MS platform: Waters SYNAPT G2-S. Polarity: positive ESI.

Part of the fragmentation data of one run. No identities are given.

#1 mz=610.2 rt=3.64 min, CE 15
strong (>30%): 356.1 355.1 281.0 267.0 221.1
medium (5-30%): 610.2 610.2 602.7 580.8 551.6 491.6 489.0 483.7 465.7 455.9 447.5 401.0 361.5 357.0 356.9 356.1 283.0 282.0 281.0 268.0 268.0 225.1 222.1 212.0 207.0 147.1 147.1 114.9 74.0 73.0 66.6

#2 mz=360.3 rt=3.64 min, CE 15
strong (>30%): 360.3 268.3
medium (5-30%): 360.2 328.0 289.0 277.0 269.3 269.3 247.0 239.0 231.9 221.0 163.1 91.1 83.6 82.1 81.0 64.0
weak (<5%): 358.5 342.7 314.6 302.7 248.0 228.7 198.1 156.1 111.1

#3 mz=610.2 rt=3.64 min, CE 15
strong (>30%): 356.1 355.1 355.1 327.0 281.0 268.0 267.0 221.1
medium (5-30%): 610.2 532.9 489.0 415.0 401.0 373.1 372.1 357.1 357.1 352.3 293.1 283.0 282.0 282.0 269.0 268.0 267.5 251.0 222.5 222.1 208.0 207.0 195.2 161.9 148.1 147.1 147.1 146.5

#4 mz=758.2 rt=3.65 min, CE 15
strong (>30%): 758.2 341.0 281.0
medium (5-30%): 691.3 609.7 503.1 503.1 471.5 470.5 467.7 430.1 429.1 415.0 384.7 356.1 355.1 343.0 342.0 333.3 327.0 320.1 283.0 283.0 282.0 267.0 221.1 208.0 207.0 147.1 144.8 139.1 125.0 122.0 73.0 66.7 55.6

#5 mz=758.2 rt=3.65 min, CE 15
strong (>30%): 758.2 429.1 341.0 281.0 221.1
medium (5-30%): 505.1 503.1 503.1 497.1 431.1 417.0 416.0 415.0 357.1 355.1 343.0 342.0 341.0 328.9 327.0 326.9 310.8 283.0 282.0 267.0 222.1 217.0 207.0 207.0 149.1 147.1 128.4 73.0
weak (<5%): 377.1 327.0 283.0

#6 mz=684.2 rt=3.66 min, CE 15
strong (>30%): 429.1 355.1 342.0 341.0 207.0
medium (5-30%): 684.2 684.2 457.1 446.3 443.5 435.2 431.1 430.1 420.3 401.0 356.1 343.0 325.0 281.0 267.0 267.0 259.8 246.5 222.1 221.1 221.1 208.9 207.0 132.8 106.3 104.0 82.1 78.1 73.0 57.0 54.9

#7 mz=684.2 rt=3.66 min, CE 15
strong (>30%): 429.1 355.1 343.0 341.0 207.0 147.1
medium (5-30%): 684.2 684.2 610.0 579.4 489.1 489.0 459.2 431.1 430.1 430.1 401.0 386.2 356.1 344.0 342.0 342.0 325.0 295.1 283.0 281.0 268.0 267.0 222.1 221.1 221.1 149.0 144.1 133.8 88.5 73.0

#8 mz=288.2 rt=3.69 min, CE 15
strong (>30%): 288.2 279.0 253.5 229.8 228.8 85.0 53.9
medium (5-30%): 279.1 268.4 246.5 245.0 241.9 239.5 231.1 194.8 191.8 173.2 172.6 161.3 161.1 150.1 124.5 121.3 109.8 92.2 81.7 81.1 80.6 80.0 78.6 76.4 71.0 70.1 67.1 64.3 53.0

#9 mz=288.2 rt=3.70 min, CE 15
strong (>30%): 85.0
medium (5-30%): 257.9 234.4 230.1 229.1 172.1 98.1
weak (<5%): 282.4 229.3 174.1 78.4

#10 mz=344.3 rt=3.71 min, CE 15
strong (>30%): 344.3 85.0
medium (5-30%): 285.2 144.1
weak (<5%): 340.8 313.7 300.6 276.2 274.2 264.1 262.3 187.3 184.2 183.2 178.6 144.2 123.8 119.0 89.9 86.0

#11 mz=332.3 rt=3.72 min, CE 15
strong (>30%): 332.3 240.3
medium (5-30%): 261.0 241.3 138.9 91.1
weak (<5%): 311.9 309.3 300.2 289.2 262.1 255.1 246.7 241.3 235.3 226.2 217.0 216.5 215.1 213.2 195.4 191.0 179.0 178.0 169.3 169.2 165.0 159.0 157.0 151.0 149.0 141.0 140.0 123.0 92.1 58.1

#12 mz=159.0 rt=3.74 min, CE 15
strong (>30%): 141.0 118.0 117.0 113.0 101.0 80.4 79.0 71.0

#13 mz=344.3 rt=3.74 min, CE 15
strong (>30%): 344.3 85.0
medium (5-30%): 144.1 84.1
weak (<5%): 285.2 191.1 109.1 85.2

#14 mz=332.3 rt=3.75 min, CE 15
strong (>30%): 332.3 240.3
medium (5-30%): 241.3 165.0 138.9 123.0 91.1
weak (<5%): 262.1 223.1 219.0 166.9 159.0 159.0 157.0

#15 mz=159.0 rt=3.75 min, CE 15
strong (>30%): 131.0 119.0 87.0 77.0 63.0
medium (5-30%): 131.0 79.0

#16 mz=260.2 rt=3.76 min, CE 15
strong (>30%): 85.0
medium (5-30%): 260.2 209.9 202.1 171.8 144.1 118.7 84.1
weak (<5%): 251.7 232.5 178.7 129.1 128.9 124.6 99.1 95.1 81.3

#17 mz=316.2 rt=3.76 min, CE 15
strong (>30%): 316.2 85.0
medium (5-30%): 316.5 257.2 246.0 230.1 220.9 155.1 145.1 144.1 137.1 95.1 85.1 55.6
weak (<5%): 281.0 280.9 263.4 258.2 196.9 196.9 87.0 86.0 81.1

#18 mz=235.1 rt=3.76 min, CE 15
strong (>30%): 235.1 163.0 157.0 149.1 120.9 110.9
medium (5-30%): 225.7 219.6 217.9 215.7

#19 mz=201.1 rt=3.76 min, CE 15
strong (>30%): 201.5 160.0 159.0 137.1 115.0 85.0
medium (5-30%): 159.0 158.7 117.0 113.0 113.0 103.0 89.0 77.0 72.8 69.3

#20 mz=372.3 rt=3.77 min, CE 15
strong (>30%): 372.3 85.0
medium (5-30%): 340.1 327.0 305.2 246.4 171.0 129.1 79.1 71.0

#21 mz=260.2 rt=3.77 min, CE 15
strong (>30%): 260.2 85.0
medium (5-30%): 201.1 144.3 144.1
weak (<5%): 107.0 104.9 86.0 58.1

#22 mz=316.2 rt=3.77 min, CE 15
strong (>30%): 316.2 85.0
medium (5-30%): 258.6 198.9 144.1 123.0 85.2
weak (<5%): 286.1 284.0 258.2 256.2 252.2 242.8 208.3 183.9 173.1 159.9 159.6 129.1 85.1 81.1 71.1

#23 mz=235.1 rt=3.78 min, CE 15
strong (>30%): 216.1 199.0 183.9 177.1 165.0 138.9 138.1 82.1 72.4

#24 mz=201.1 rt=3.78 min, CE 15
strong (>30%): 161.0 159.0 141.0 123.0 117.0 113.0 111.0 87.0

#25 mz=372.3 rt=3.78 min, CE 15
strong (>30%): 372.3 144.1 137.4
medium (5-30%): 325.0 325.0 268.0 181.5 130.1

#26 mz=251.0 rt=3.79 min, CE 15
strong (>30%): 251.0 247.2 243.6 235.7 210.2 204.3 184.2 177.3 166.1 166.0 161.6 149.3 139.2 139.0 135.7 134.9 126.0 112.8 107.2 95.4 91.7 89.7 88.0 87.2 85.5 84.6 84.0 69.0 65.6 64.0 62.0 61.9 58.8
medium (5-30%): 170.9 104.9 55.9

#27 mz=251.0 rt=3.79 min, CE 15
strong (>30%): 234.0 176.2 136.1 130.4 107.0 104.2 100.6

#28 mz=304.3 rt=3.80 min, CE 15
strong (>30%): 304.3 270.1 268.1 247.3 234.8 234.5 229.8 197.9 193.4 191.5 191.3 189.8 172.0 170.9 160.9 159.1 157.9 156.8 156.1 147.4 146.9 139.7 137.1 134.2 131.1 128.2 111.4 109.1 108.9 102.4 100.6 91.5 86.8 82.8 82.6 64.2

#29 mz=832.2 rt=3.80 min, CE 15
strong (>30%): 356.1 355.1 281.0 221.1
medium (5-30%): 832.2 832.2 808.7 504.1 503.1 429.1 415.0 411.1 401.0 393.7 357.1 356.1 341.0 283.0 282.0 269.0 267.0 267.0 221.1 196.7 147.1
weak (<5%): 735.1 515.3 285.5 283.1 283.0 281.2 207.0

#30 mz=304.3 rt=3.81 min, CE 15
strong (>30%): 304.3 213.2 212.2 156.5 91.1
medium (5-30%): 297.6 265.0 254.6 244.1 190.6 177.0 173.1 173.0 158.0 148.9 129.5 95.7 58.4
